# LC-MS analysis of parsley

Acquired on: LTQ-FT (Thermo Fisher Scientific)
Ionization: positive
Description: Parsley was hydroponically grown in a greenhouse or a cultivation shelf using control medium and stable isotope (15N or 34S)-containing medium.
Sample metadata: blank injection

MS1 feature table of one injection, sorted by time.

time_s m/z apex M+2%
2037 650.029 5.9e3 -
2037 526.216 5.6e3 -
2039 581.606 6.5e3 -
2039 736.696 4.5e3 -
2041 526.225 6.5e3 -
2041 650.041 6.3e3 -
2041 613.927 4.9e3 -
2041 480.467 4.8e3 -
2050 480.459 4.3e3 -
2055 227.983 4.4e3 -
2057 690.638 4.4e3 -
2062 650.015 6.9e3 -
2062 736.680 4.5e3 -
2064 287.221 5.6e3 -
2066 300.201 9.2e3 -
2068 392.287 5.7e3 -
2071 581.565 4.3e3 -
2075 581.584 7.6e3 -
2075 650.002 7.0e3 -
2075 526.196 6.5e3 -
2075 613.892 5.2e3 -
2075 480.440 5.2e3 -
2075 736.666 4.9e3 -
2075 1381.210 4.6e3 -
2075 690.627 4.5e3 -
2087 581.586 5.7e3 -
2089 650.003 6.1e3 -
2089 526.198 5.5e3 -
2089 613.895 4.2e3 -
2091 266.232 8.5e3 -
2091 480.433 4.7e3 -
2093 227.983 4.7e3 -
2093 1381.213 4.5e3 -
2093 199.988 4.5e3 -
2105 581.571 6.8e3 -
2105 526.184 6.3e3 -
2105 649.987 5.9e3 -
2105 613.878 4.8e3 -
2105 1381.180 4.5e3 -
2107 294.264 4.5e3 -
2112 650.007 6.0e3 -
2126 249.206 7.7e3 -
2126 526.196 6.4e3 -
2126 613.894 4.9e3 -
2131 581.594 5.1e3 -
2135 650.017 5.4e3 -
2142 581.603 6.5e3 -
2151 581.614 5.4e3 -
2154 526.220 4.9e3 -
2154 613.916 4.5e3 -
2154 1381.260 4.4e3 -
2156 526.213 6.1e3 -
2156 480.455 4.8e3 -
2163 650.009 5.3e3 -
2165 266.232 8.4e3 -
2167 581.611 6.7e3 -
2167 526.220 5.9e3 -
2167 480.463 4.7e3 -
2167 198.185 4.5e3 -
2169 649.995 6.2e3 -
2169 526.192 5.9e3 -
2169 613.885 4.4e3 -
2174 581.560 5.3e3 -
2174 649.972 4.7e3 -
2176 249.206 7.3e3 -
2178 287.221 6.2e3 -
2178 581.573 5.6e3 -
2183 650.011 5.9e3 -
2183 736.672 4.3e3 -
2188 736.659 4.2e3 -
2190 526.183 4.8e3 -
2192 249.206 7.3e3 -
2197 526.209 5.8e3 -
2201 581.603 5.6e3 -
2201 650.021 5.0e3 -
2201 526.201 4.5e3 -
2204 480.454 4.3e3 -
2211 480.439 4.4e3 -
2220 249.206 7.4e3 -
2220 287.221 4.5e3 -
2222 581.572 6.3e3 -
2222 649.989 5.7e3 -
2222 480.430 4.5e3 -
2224 526.186 6.1e3 -
2229 526.181 5.8e3 -
2231 294.264 4.2e3 -
2234 581.582 6.8e3 -
2234 526.193 6.5e3 -
2234 613.891 5.0e3 -
2236 649.999 6.4e3 -
2238 649.969 6.3e3 -
2238 480.417 4.2e3 -
2245 581.589 6.1e3 -
2245 526.201 5.7e3 -
2245 736.671 4.8e3 -
2250 650.005 6.0e3 -
2254 581.558 6.6e3 -
2254 526.175 5.8e3 -
2259 649.981 6.0e3 -
2261 613.872 4.4e3 -
2270 249.206 7.9e3 -
2270 581.583 6.8e3 -
2272 526.195 6.6e3 -
2272 480.441 5.1e3 -
2275 581.599 6.3e3 -
2279 480.424 4.8e3 -
2282 581.566 6.8e3 -
2282 526.180 6.7e3 -
2282 649.983 6.0e3 -
2282 613.874 4.6e3 -
2291 526.188 4.4e3 -
2295 581.586 6.8e3 -
2295 650.006 6.0e3 -
2300 392.287 5.5e3 -
2302 249.206 7.2e3 -
2305 526.196 5.8e3 -
2305 613.893 4.6e3 -
2305 1381.210 4.4e3 -
2307 581.579 6.2e3 -
2307 649.999 5.5e3 -
2307 480.438 4.4e3 -
2307 736.664 4.3e3 -
2309 526.181 4.8e3 -
2309 736.644 4.2e3 -
2316 581.598 4.7e3 -
2321 649.967 5.1e3 -
2325 249.206 7.3e3 -
2328 649.994 4.6e3 -
2335 480.421 5.0e3 -
2337 581.556 7.8e3 -
2337 526.168 6.9e3 -
2337 649.972 6.4e3 -
2337 736.632 4.5e3 -
2339 249.206 8.0e3 -
2346 526.175 6.4e3 -
2346 392.287 5.3e3 -
2351 480.442 4.2e3 -
2355 526.182 5.0e3 -
2362 198.185 4.2e3 -
2367 526.166 5.3e3 -
2369 650.013 6.1e3 -
2369 526.204 6.0e3 -
2376 581.569 6.4e3 -
2383 526.174 4.3e3 -
2392 650.001 6.4e3 -
2394 480.439 4.3e3 -
2397 249.206 9.1e3 -
2397 1381.194 4.5e3 -
2399 266.232 1.0e4 -
2401 581.583 6.6e3 -
2406 480.433 4.3e3 -
2408 581.565 6.9e3 -
2408 649.991 6.1e3 -
2408 526.180 6.0e3 -
2408 287.221 5.3e3 -
2408 480.427 4.4e3 -
2410 581.574 6.9e3 -
2410 526.188 5.9e3 -
2410 736.659 4.6e3 -
2410 613.883 4.5e3 -
2413 613.872 4.4e3 -
2424 249.206 8.3e3 -
2424 198.185 4.8e3 -
2429 581.585 6.5e3 -
2429 526.197 5.8e3 -
2429 613.892 5.0e3 -
2429 736.669 4.2e3 -
2431 392.287 6.4e3 -
2431 581.558 5.3e3 -
2436 650.009 5.3e3 -
2443 249.206 8.4e3 -
2449 581.592 5.6e3 -
2449 526.204 5.3e3 -
2449 287.221 5.1e3 -
2459 581.561 6.8e3 -
2459 526.175 6.2e3 -
2459 480.423 4.5e3 -
2459 613.869 4.4e3 -
2459 736.638 4.2e3 -
2461 649.978 5.6e3 -
2463 249.206 9.0e3 -
2463 581.583 4.2e3 -
2468 581.567 5.9e3 -
2468 526.182 5.9e3 -
2468 649.989 5.6e3 -
2470 613.877 4.4e3 -
2470 736.652 4.2e3 -
2475 324.207 9.5e3 -
2477 526.170 4.4e3 -
2486 526.194 5.4e3 -
2486 613.885 4.3e3 -
2491 581.590 4.6e3 -
2491 198.185 4.2e3 -
2493 526.201 5.6e3 -
2495 613.893 4.2e3 -
2505 581.563 4.9e3 -
2505 526.175 4.4e3 -
2509 480.434 4.2e3 -
2512 581.573 7.1e3 -
2512 649.996 6.2e3 -
